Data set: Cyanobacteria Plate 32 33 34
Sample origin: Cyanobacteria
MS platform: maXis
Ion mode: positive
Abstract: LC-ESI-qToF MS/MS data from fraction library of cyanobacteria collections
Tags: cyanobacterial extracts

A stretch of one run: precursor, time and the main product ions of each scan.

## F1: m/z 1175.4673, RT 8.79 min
MZ 533.260 INT 0.02
MZ 587.228 INT 0.68
MZ 587.517 INT 0.02
MZ 588.232 INT 0.30
MZ 589.244 INT 1.00
MZ 590.248 INT 0.37
MZ 591.254 INT 0.08
MZ 593.274 INT 0.08

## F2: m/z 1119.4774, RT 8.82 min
MZ 533.255 INT 1.00
MZ 534.258 INT 0.30
MZ 535.264 INT 0.14
MZ 536.265 INT 0.03
MZ 587.226 INT 0.08
MZ 588.230 INT 0.04
MZ 589.244 INT 0.06
MZ 593.274 INT 0.02

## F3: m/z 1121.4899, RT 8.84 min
MZ 533.254 INT 1.00
MZ 534.257 INT 0.42
MZ 535.268 INT 0.29
MZ 536.269 INT 0.11
MZ 537.278 INT 0.02
MZ 557.247 INT 0.02
MZ 587.228 INT 0.04
MZ 588.233 INT 0.06
MZ 589.242 INT 0.10
MZ 590.245 INT 0.05
MZ 591.266 INT 0.03
MZ 592.266 INT 0.03
MZ 593.268 INT 0.04
MZ 737.195 INT 0.02

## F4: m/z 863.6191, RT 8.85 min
MZ 156.137 INT 0.11
MZ 159.116 INT 0.04
MZ 200.164 INT 1.00
MZ 201.167 INT 0.20
MZ 313.276 INT 0.06
MZ 603.462 INT 0.03
MZ 846.589 INT 0.03
MZ 847.608 INT 0.04
MZ 861.533 INT 0.04
MZ 863.620 INT 0.23

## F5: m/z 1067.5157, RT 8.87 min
MZ 533.254 INT 0.93
MZ 533.379 INT 0.02
MZ 534.257 INT 0.42
MZ 535.269 INT 1.00
MZ 536.271 INT 0.31
MZ 537.275 INT 0.06

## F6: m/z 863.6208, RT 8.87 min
MZ 171.115 INT 0.04
MZ 200.163 INT 1.00
MZ 201.168 INT 0.22
MZ 202.170 INT 0.10
MZ 233.189 INT 0.05
MZ 257.196 INT 0.04
MZ 275.203 INT 0.07
MZ 313.270 INT 0.13
MZ 314.281 INT 0.06
MZ 331.224 INT 0.06
MZ 432.229 INT 0.06
MZ 846.596 INT 0.05
MZ 847.611 INT 0.04
MZ 861.524 INT 0.04
MZ 863.618 INT 0.26

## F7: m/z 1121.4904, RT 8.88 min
MZ 533.253 INT 1.00
MZ 533.325 INT 0.06
MZ 534.260 INT 0.33
MZ 535.269 INT 0.76
MZ 536.272 INT 0.30
MZ 537.268 INT 0.06
MZ 571.384 INT 0.05
MZ 587.232 INT 0.11
MZ 589.241 INT 0.15
MZ 590.239 INT 0.08
MZ 591.252 INT 0.12
MZ 609.346 INT 0.06

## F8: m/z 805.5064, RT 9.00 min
MZ 135.116 INT 0.05
MZ 162.098 INT 0.05
MZ 164.111 INT 0.04
MZ 201.125 INT 0.04
MZ 201.170 INT 0.03
MZ 205.119 INT 0.04
MZ 230.991 INT 0.05
MZ 243.084 INT 0.03
MZ 313.272 INT 0.12
MZ 331.187 INT 0.12
MZ 332.193 INT 0.06
MZ 473.178 INT 0.06
MZ 475.186 INT 0.03
MZ 475.328 INT 0.04
MZ 497.306 INT 0.23
MZ 498.312 INT 0.16
MZ 549.267 INT 0.14
MZ 550.271 INT 0.06
MZ 757.442 INT 0.04
MZ 801.480 INT 0.03
MZ 803.489 INT 0.13
MZ 805.506 INT 1.00

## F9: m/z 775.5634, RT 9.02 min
MZ 111.012 INT 0.05
MZ 145.062 INT 0.07
MZ 200.165 INT 1.00
MZ 201.169 INT 0.17
MZ 285.243 INT 0.06
MZ 313.280 INT 0.07
MZ 383.123 INT 0.05
MZ 542.290 INT 0.05
MZ 657.347 INT 0.07
MZ 758.544 INT 0.07
MZ 759.539 INT 0.04
MZ 775.566 INT 0.42

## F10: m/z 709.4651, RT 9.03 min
MZ 121.067 INT 0.01
MZ 123.080 INT 0.02
MZ 137.095 INT 0.02
MZ 138.092 INT 0.02
MZ 173.128 INT 0.01
MZ 186.150 INT 0.01
MZ 188.053 INT 0.05
MZ 199.148 INT 0.02
MZ 215.149 INT 0.01
MZ 226.040 INT 0.02
MZ 233.153 INT 0.01
MZ 289.178 INT 0.01
MZ 313.274 INT 0.03
MZ 314.281 INT 0.02
MZ 324.217 INT 0.01
MZ 366.074 INT 0.02
MZ 368.072 INT 0.02
MZ 547.422 INT 0.02
MZ 667.410 INT 0.02
MZ 707.417 INT 0.02
MZ 707.626 INT 0.01
MZ 709.465 INT 1.00

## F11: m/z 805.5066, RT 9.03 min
MZ 107.052 INT 0.03
MZ 109.028 INT 0.04
MZ 123.118 INT 0.04
MZ 165.091 INT 0.03
MZ 200.156 INT 0.03
MZ 247.170 INT 0.04
MZ 311.258 INT 0.04
MZ 313.271 INT 0.08
MZ 314.275 INT 0.05
MZ 315.283 INT 0.04
MZ 331.188 INT 0.14
MZ 332.191 INT 0.04
MZ 473.185 INT 0.06
MZ 475.328 INT 0.03
MZ 497.306 INT 0.21
MZ 498.313 INT 0.05
MZ 499.308 INT 0.03
MZ 549.269 INT 0.06
MZ 717.438 INT 0.03
MZ 802.468 INT 0.03
MZ 803.493 INT 0.10
MZ 805.507 INT 1.00

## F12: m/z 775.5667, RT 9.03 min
MZ 144.099 INT 0.03
MZ 156.138 INT 0.11
MZ 188.052 INT 0.05
MZ 199.144 INT 0.03
MZ 200.164 INT 1.00
MZ 233.192 INT 0.06
MZ 313.271 INT 0.06
MZ 497.306 INT 0.04
MZ 521.311 INT 0.05
MZ 758.533 INT 0.07
MZ 759.538 INT 0.04
MZ 773.419 INT 0.05
MZ 775.566 INT 0.30

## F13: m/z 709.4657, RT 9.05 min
MZ 119.089 INT 0.01
MZ 138.056 INT 0.01
MZ 154.122 INT 0.01
MZ 159.086 INT 0.01
MZ 170.116 INT 0.01
MZ 175.146 INT 0.01
MZ 185.134 INT 0.01
MZ 186.147 INT 0.01
MZ 188.056 INT 0.01
MZ 199.147 INT 0.01
MZ 226.043 INT 0.01
MZ 239.234 INT 0.01
MZ 313.273 INT 0.02
MZ 465.344 INT 0.01
MZ 545.429 INT 0.01
MZ 546.428 INT 0.01
MZ 547.439 INT 0.01
MZ 548.436 INT 0.01
MZ 637.248 INT 0.01
MZ 667.409 INT 0.01
MZ 706.427 INT 0.01
MZ 709.464 INT 1.00

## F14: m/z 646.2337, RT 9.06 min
MZ 484.224 INT 0.07
MZ 510.179 INT 0.09
MZ 511.184 INT 0.08
MZ 519.192 INT 0.09
MZ 520.174 INT 0.12
MZ 521.185 INT 0.08
MZ 524.190 INT 0.08
MZ 537.205 INT 0.14
MZ 538.207 INT 0.08
MZ 539.203 INT 0.08
MZ 541.202 INT 0.09
MZ 549.203 INT 0.08
MZ 557.216 INT 0.07
MZ 565.203 INT 0.19
MZ 584.213 INT 0.12
MZ 594.188 INT 0.13
MZ 625.220 INT 0.15
MZ 626.226 INT 0.11
MZ 627.228 INT 0.14
MZ 643.231 INT 1.00
MZ 644.234 INT 0.51
MZ 646.233 INT 0.26

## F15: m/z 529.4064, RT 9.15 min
MZ 451.345 INT 0.05
MZ 461.275 INT 0.05
MZ 474.235 INT 0.04
MZ 505.272 INT 0.04
MZ 529.406 INT 1.00

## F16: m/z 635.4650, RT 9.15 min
MZ 333.245 INT 0.28
MZ 407.221 INT 0.22
MZ 421.238 INT 0.29
MZ 422.245 INT 0.20
MZ 451.213 INT 0.55
MZ 452.216 INT 0.24
MZ 465.230 INT 0.48
MZ 466.235 INT 0.42
MZ 500.213 INT 0.25
MZ 501.232 INT 0.22
MZ 503.242 INT 0.60
MZ 507.276 INT 0.45
MZ 523.242 INT 0.22
MZ 535.267 INT 0.95
MZ 537.249 INT 0.38
MZ 545.220 INT 0.21
MZ 551.264 INT 0.22
MZ 552.273 INT 1.00
MZ 565.242 INT 0.38
MZ 579.260 INT 0.43
MZ 621.265 INT 0.31
MZ 635.464 INT 0.42

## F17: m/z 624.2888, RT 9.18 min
MZ 313.271 INT 0.24
MZ 393.972 INT 0.09
MZ 459.220 INT 0.10
MZ 475.220 INT 0.14
MZ 475.988 INT 0.12
MZ 503.249 INT 0.20
MZ 504.247 INT 0.12
MZ 535.223 INT 0.11
MZ 535.270 INT 0.23
MZ 535.327 INT 0.09
MZ 536.276 INT 0.17
MZ 545.254 INT 0.39
MZ 546.252 INT 0.26
MZ 547.255 INT 0.10
MZ 563.261 INT 0.14
MZ 564.268 INT 0.18
MZ 591.259 INT 0.10
MZ 605.279 INT 0.15
MZ 606.288 INT 0.11
MZ 621.303 INT 0.09
MZ 622.026 INT 1.00
MZ 624.288 INT 0.87

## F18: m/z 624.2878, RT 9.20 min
MZ 313.274 INT 0.09
MZ 331.961 INT 0.10
MZ 353.189 INT 0.10
MZ 415.969 INT 0.07
MZ 475.992 INT 0.09
MZ 477.225 INT 0.10
MZ 478.000 INT 0.10
MZ 499.209 INT 0.08
MZ 503.247 INT 0.18
MZ 518.227 INT 0.11
MZ 535.266 INT 0.07
MZ 536.270 INT 0.09
MZ 545.251 INT 0.14
MZ 546.253 INT 0.18
MZ 547.260 INT 0.08
MZ 563.259 INT 0.07
MZ 573.245 INT 0.14
MZ 591.259 INT 0.07
MZ 605.276 INT 0.12
MZ 606.278 INT 0.12
MZ 622.030 INT 1.00
MZ 624.286 INT 0.50

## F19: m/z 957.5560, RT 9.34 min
MZ 121.098 INT 0.03
MZ 175.150 INT 0.03
MZ 201.165 INT 0.04
MZ 276.230 INT 0.04
MZ 285.225 INT 0.05
MZ 309.243 INT 0.14
MZ 310.243 INT 0.11
MZ 313.272 INT 0.04
MZ 405.131 INT 0.03
MZ 493.276 INT 0.03
MZ 611.457 INT 0.03
MZ 612.469 INT 0.10
MZ 613.476 INT 0.05
MZ 630.427 INT 0.04
MZ 648.438 INT 0.03
MZ 655.328 INT 0.18
MZ 656.332 INT 0.06
MZ 705.342 INT 0.07
MZ 706.347 INT 0.04
MZ 707.348 INT 0.03
MZ 954.609 INT 0.03
MZ 957.556 INT 1.00

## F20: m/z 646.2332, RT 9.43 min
MZ 519.195 INT 0.11
MZ 520.187 INT 0.05
MZ 521.191 INT 0.11
MZ 523.192 INT 0.06
MZ 537.205 INT 0.06
MZ 538.206 INT 0.05
MZ 549.205 INT 0.06
MZ 557.215 INT 0.05
MZ 558.218 INT 0.05
MZ 565.199 INT 0.10
MZ 566.203 INT 0.06
MZ 584.217 INT 0.05
MZ 593.193 INT 0.12
MZ 595.192 INT 0.07
MZ 596.192 INT 0.05
MZ 625.221 INT 0.11
MZ 626.223 INT 0.08
MZ 627.219 INT 0.08
MZ 628.224 INT 0.07
MZ 643.232 INT 1.00
MZ 644.235 INT 0.70
MZ 646.233 INT 0.30

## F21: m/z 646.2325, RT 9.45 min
MZ 519.193 INT 0.11
MZ 520.191 INT 0.05
MZ 521.191 INT 0.07
MZ 537.199 INT 0.06
MZ 539.201 INT 0.05
MZ 549.203 INT 0.08
MZ 550.209 INT 0.05
MZ 551.203 INT 0.05
MZ 557.214 INT 0.08
MZ 565.199 INT 0.09
MZ 566.200 INT 0.06
MZ 584.217 INT 0.08
MZ 585.212 INT 0.06
MZ 593.194 INT 0.12
MZ 594.199 INT 0.08
MZ 595.193 INT 0.08
MZ 625.226 INT 0.19
MZ 626.223 INT 0.10
MZ 627.220 INT 0.09
MZ 643.231 INT 1.00
MZ 644.235 INT 0.69
MZ 646.233 INT 0.24

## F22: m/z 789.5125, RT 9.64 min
MZ 109.098 INT 0.04
MZ 127.037 INT 0.03
MZ 132.090 INT 0.04
MZ 185.042 INT 0.04
MZ 239.174 INT 0.04
MZ 239.237 INT 0.03
MZ 243.089 INT 0.04
MZ 313.271 INT 0.19
MZ 314.278 INT 0.09
MZ 315.196 INT 0.07
MZ 317.204 INT 0.05
MZ 332.228 INT 0.04
MZ 475.331 INT 0.04
MZ 497.308 INT 0.37
MZ 498.315 INT 0.11
MZ 515.273 INT 0.03
MZ 533.273 INT 0.14
MZ 534.277 INT 0.06
MZ 588.463 INT 0.03
MZ 778.614 INT 0.04
MZ 787.498 INT 0.05
MZ 789.511 INT 1.00

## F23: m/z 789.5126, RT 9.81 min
MZ 127.040 INT 0.02
MZ 145.049 INT 0.02
MZ 159.116 INT 0.02
MZ 174.135 INT 0.02
MZ 185.040 INT 0.03
MZ 201.127 INT 0.02
MZ 239.236 INT 0.05
MZ 313.177 INT 0.11
MZ 313.274 INT 0.13
MZ 314.276 INT 0.05
MZ 315.191 INT 0.03
MZ 331.224 INT 0.04
MZ 497.309 INT 0.32
MZ 498.312 INT 0.12
MZ 499.312 INT 0.02
MZ 531.256 INT 0.06
MZ 532.263 INT 0.03
MZ 533.271 INT 0.06
MZ 534.273 INT 0.03
MZ 625.437 INT 0.02
MZ 787.495 INT 0.91
MZ 789.513 INT 1.00

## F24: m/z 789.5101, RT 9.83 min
MZ 161.133 INT 0.04
MZ 169.102 INT 0.04
MZ 173.135 INT 0.05
MZ 215.181 INT 0.04
MZ 239.236 INT 0.04
MZ 243.083 INT 0.06
MZ 313.178 INT 0.12
MZ 313.272 INT 0.14
MZ 314.180 INT 0.06
MZ 315.190 INT 0.08
MZ 333.247 INT 0.06
MZ 339.286 INT 0.04
MZ 409.251 INT 0.04
MZ 497.307 INT 0.54
MZ 498.311 INT 0.11
MZ 499.316 INT 0.06
MZ 531.259 INT 0.10
MZ 533.268 INT 0.18
MZ 534.278 INT 0.04
MZ 786.348 INT 0.04
MZ 787.496 INT 0.96
MZ 789.510 INT 1.00

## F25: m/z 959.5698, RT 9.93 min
MZ 123.117 INT 0.04
MZ 128.062 INT 0.06
MZ 157.103 INT 0.08
MZ 306.277 INT 0.05
MZ 311.255 INT 0.17
MZ 313.261 INT 0.05
MZ 339.177 INT 0.05
MZ 360.258 INT 0.06
MZ 365.105 INT 0.06
MZ 406.365 INT 0.05
MZ 424.267 INT 0.05
MZ 613.485 INT 0.07
MZ 614.482 INT 0.06
MZ 657.345 INT 0.19
MZ 658.357 INT 0.08
MZ 659.342 INT 0.07
MZ 705.346 INT 0.09
MZ 706.351 INT 0.07
MZ 938.726 INT 0.04
MZ 939.724 INT 0.06
MZ 956.621 INT 0.07
MZ 959.568 INT 1.00

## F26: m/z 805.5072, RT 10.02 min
MZ 135.081 INT 0.05
MZ 189.012 INT 0.07
MZ 269.211 INT 0.06
MZ 301.140 INT 0.17
MZ 302.149 INT 0.09
MZ 313.274 INT 0.18
MZ 314.279 INT 0.05
MZ 413.265 INT 1.00
MZ 414.269 INT 0.28
MZ 415.276 INT 0.07
MZ 454.288 INT 0.06
MZ 497.310 INT 0.09
MZ 498.316 INT 0.04
MZ 569.327 INT 0.06
MZ 639.373 INT 0.13
MZ 679.403 INT 0.04
MZ 681.409 INT 0.05
MZ 719.431 INT 0.13
MZ 720.434 INT 0.04
MZ 787.487 INT 0.04
MZ 802.559 INT 0.04
MZ 805.509 INT 0.25

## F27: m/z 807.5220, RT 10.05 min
MZ 129.065 INT 0.09
MZ 185.041 INT 0.18
MZ 301.090 INT 0.11
MZ 313.272 INT 0.16
MZ 314.276 INT 0.09
MZ 339.296 INT 0.11
MZ 413.269 INT 0.29
MZ 414.272 INT 0.23
MZ 423.198 INT 0.12
MZ 497.311 INT 0.34
MZ 498.311 INT 0.16
MZ 569.324 INT 0.20
MZ 570.328 INT 0.09
MZ 637.389 INT 0.22
MZ 638.385 INT 0.09
MZ 639.371 INT 0.21
MZ 677.427 INT 0.09
MZ 719.430 INT 0.55
MZ 720.439 INT 0.31
MZ 789.505 INT 0.14
MZ 805.508 INT 0.36
MZ 807.524 INT 1.00

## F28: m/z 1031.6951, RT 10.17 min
MZ 175.137 INT 0.05
MZ 1031.694 INT 1.00

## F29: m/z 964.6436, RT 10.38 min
MZ 281.226 INT 0.04
MZ 453.282 INT 0.04
MZ 644.442 INT 0.07
MZ 688.434 INT 0.20
MZ 689.432 INT 0.09
MZ 723.478 INT 0.04
MZ 919.504 INT 0.06
MZ 920.653 INT 0.05
MZ 962.673 INT 0.04
MZ 964.643 INT 1.00

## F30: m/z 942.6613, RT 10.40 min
MZ 201.069 INT 0.14
MZ 207.175 INT 0.06
MZ 227.049 INT 0.07
MZ 244.077 INT 0.05
MZ 276.232 INT 0.19
MZ 407.237 INT 0.37
MZ 408.241 INT 0.09
MZ 424.264 INT 0.33
MZ 425.260 INT 0.11
MZ 426.259 INT 0.05
MZ 442.274 INT 0.08
MZ 450.243 INT 0.11
MZ 466.272 INT 0.08
MZ 468.253 INT 0.07
MZ 630.429 INT 0.32
MZ 631.433 INT 0.16
MZ 648.440 INT 0.67
MZ 649.443 INT 0.38
MZ 650.444 INT 0.15
MZ 666.448 INT 0.22
MZ 667.453 INT 0.09
MZ 942.660 INT 1.00

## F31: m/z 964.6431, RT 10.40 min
MZ 173.122 INT 0.02
MZ 312.257 INT 0.01
MZ 426.247 INT 0.02
MZ 506.276 INT 0.02
MZ 644.445 INT 0.03
MZ 645.453 INT 0.01
MZ 688.435 INT 0.23
MZ 688.568 INT 0.01
MZ 689.434 INT 0.08
MZ 690.438 INT 0.03
MZ 877.620 INT 0.02
MZ 920.659 INT 0.02
MZ 921.670 INT 0.02
MZ 922.656 INT 0.01
MZ 961.624 INT 0.02
MZ 962.728 INT 0.02
MZ 964.644 INT 1.00

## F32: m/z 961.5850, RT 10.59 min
MZ 161.116 INT 0.09
MZ 191.134 INT 0.04
MZ 313.274 INT 0.19
MZ 314.276 INT 0.10
MZ 360.275 INT 0.05
MZ 585.398 INT 0.05
MZ 591.488 INT 0.05
MZ 615.495 INT 0.06
MZ 616.514 INT 0.05
MZ 659.357 INT 0.13
MZ 660.367 INT 0.11
MZ 679.466 INT 0.05
MZ 688.435 INT 0.06
MZ 706.345 INT 0.06
MZ 957.576 INT 0.04
MZ 958.718 INT 0.07
MZ 961.585 INT 1.00

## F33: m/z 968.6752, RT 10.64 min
MZ 201.068 INT 0.23
MZ 244.076 INT 0.11
MZ 276.235 INT 0.17
MZ 313.270 INT 0.37
MZ 407.234 INT 0.48
MZ 408.240 INT 0.13
MZ 409.235 INT 0.11
MZ 424.261 INT 0.50
MZ 425.258 INT 0.16
MZ 442.274 INT 0.11
MZ 450.245 INT 0.16
MZ 466.271 INT 0.10
MZ 630.431 INT 0.44
MZ 631.435 INT 0.18
MZ 648.440 INT 0.77
MZ 649.445 INT 0.33
MZ 650.449 INT 0.17
MZ 666.450 INT 0.28
MZ 667.451 INT 0.28
MZ 964.646 INT 0.26
MZ 965.641 INT 0.13
MZ 968.677 INT 1.00

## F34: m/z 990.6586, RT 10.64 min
MZ 233.172 INT 0.07
MZ 283.168 INT 0.04
MZ 508.246 INT 0.04
MZ 591.248 INT 0.06
MZ 688.436 INT 0.12
MZ 689.438 INT 0.05
MZ 946.667 INT 0.05
MZ 988.617 INT 0.05
MZ 988.677 INT 0.08
MZ 990.660 INT 1.00

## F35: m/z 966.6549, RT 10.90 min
MZ 462.290 INT 0.05
MZ 644.432 INT 0.11
MZ 645.439 INT 0.06
MZ 649.437 INT 0.06
MZ 688.435 INT 0.20
MZ 690.437 INT 0.07
MZ 738.483 INT 0.07
MZ 920.647 INT 0.12
MZ 922.655 INT 0.10
MZ 962.592 INT 0.05
MZ 963.586 INT 0.05
MZ 964.642 INT 0.69
MZ 966.656 INT 1.00

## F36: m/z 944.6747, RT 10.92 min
MZ 203.065 INT 0.08
MZ 207.175 INT 0.07
MZ 227.048 INT 0.08
MZ 276.229 INT 0.08
MZ 277.236 INT 0.08
MZ 292.227 INT 0.13
MZ 407.237 INT 0.25
MZ 408.242 INT 0.10
MZ 424.260 INT 0.53
MZ 425.252 INT 0.16
MZ 442.272 INT 0.14
MZ 450.242 INT 0.07
MZ 630.429 INT 0.24
MZ 631.433 INT 0.16
MZ 632.429 INT 0.17
MZ 648.440 INT 0.51
MZ 649.443 INT 0.27
MZ 666.443 INT 0.30
MZ 667.458 INT 0.17
MZ 940.616 INT 0.10
MZ 942.664 INT 0.09
MZ 944.673 INT 1.00

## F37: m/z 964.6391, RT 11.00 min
MZ 157.121 INT 0.03
MZ 175.129 INT 0.03
MZ 313.271 INT 0.05
MZ 350.218 INT 0.02
MZ 405.149 INT 0.02
MZ 419.237 INT 0.06
MZ 462.275 INT 0.03
MZ 465.257 INT 0.03
MZ 506.270 INT 0.03
MZ 601.409 INT 0.04
MZ 621.412 INT 0.03
MZ 644.439 INT 0.07
MZ 659.358 INT 0.03
MZ 688.436 INT 0.08
MZ 689.433 INT 0.06
MZ 690.434 INT 0.03
MZ 877.616 INT 0.02
MZ 920.653 INT 0.17
MZ 921.652 INT 0.11
MZ 922.649 INT 0.02
MZ 962.629 INT 0.03
MZ 964.640 INT 1.00

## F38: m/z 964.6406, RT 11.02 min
MZ 161.111 INT 0.03
MZ 175.132 INT 0.04
MZ 381.245 INT 0.03
MZ 419.234 INT 0.03
MZ 424.271 INT 0.04
MZ 433.277 INT 0.03
MZ 462.275 INT 0.04
MZ 506.276 INT 0.05
MZ 507.272 INT 0.03
MZ 601.403 INT 0.05
MZ 644.441 INT 0.10
MZ 645.449 INT 0.07
MZ 659.356 INT 0.05
MZ 688.440 INT 0.08
MZ 689.437 INT 0.05
MZ 920.649 INT 0.11
MZ 921.651 INT 0.16
MZ 922.643 INT 0.03
MZ 964.639 INT 1.00

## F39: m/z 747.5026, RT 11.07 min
MZ 161.115 INT 0.08
MZ 239.236 INT 0.09
MZ 255.163 INT 0.09
MZ 257.196 INT 0.09
MZ 307.228 INT 0.06
MZ 313.274 INT 1.00
MZ 314.277 INT 0.31
MZ 315.279 INT 0.09
MZ 469.291 INT 0.09
MZ 491.257 INT 0.17
MZ 491.330 INT 0.08
MZ 497.308 INT 0.11
MZ 551.504 INT 0.43
MZ 552.508 INT 0.15
MZ 569.515 INT 0.09
MZ 745.585 INT 0.07
MZ 747.500 INT 0.78

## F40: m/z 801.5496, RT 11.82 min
MZ 123.117 INT 0.03
MZ 138.107 INT 0.04
MZ 173.126 INT 0.04
MZ 219.157 INT 0.05
MZ 313.272 INT 0.08
MZ 375.229 INT 0.05
MZ 497.305 INT 0.19
MZ 498.311 INT 0.10
MZ 521.322 INT 0.03
MZ 545.308 INT 0.22
MZ 549.363 INT 0.05
MZ 707.476 INT 0.04
MZ 767.505 INT 0.05
MZ 799.488 INT 0.03
MZ 801.549 INT 1.00

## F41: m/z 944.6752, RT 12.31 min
MZ 159.140 INT 0.07
MZ 266.174 INT 0.06
MZ 493.331 INT 0.06
MZ 589.484 INT 0.08
MZ 688.437 INT 0.14
MZ 691.460 INT 0.07
MZ 723.495 INT 0.07
MZ 781.532 INT 0.07
MZ 795.555 INT 0.05
MZ 839.586 INT 0.06
MZ 941.541 INT 0.05
MZ 941.622 INT 0.05
MZ 942.650 INT 0.13
MZ 944.675 INT 1.00
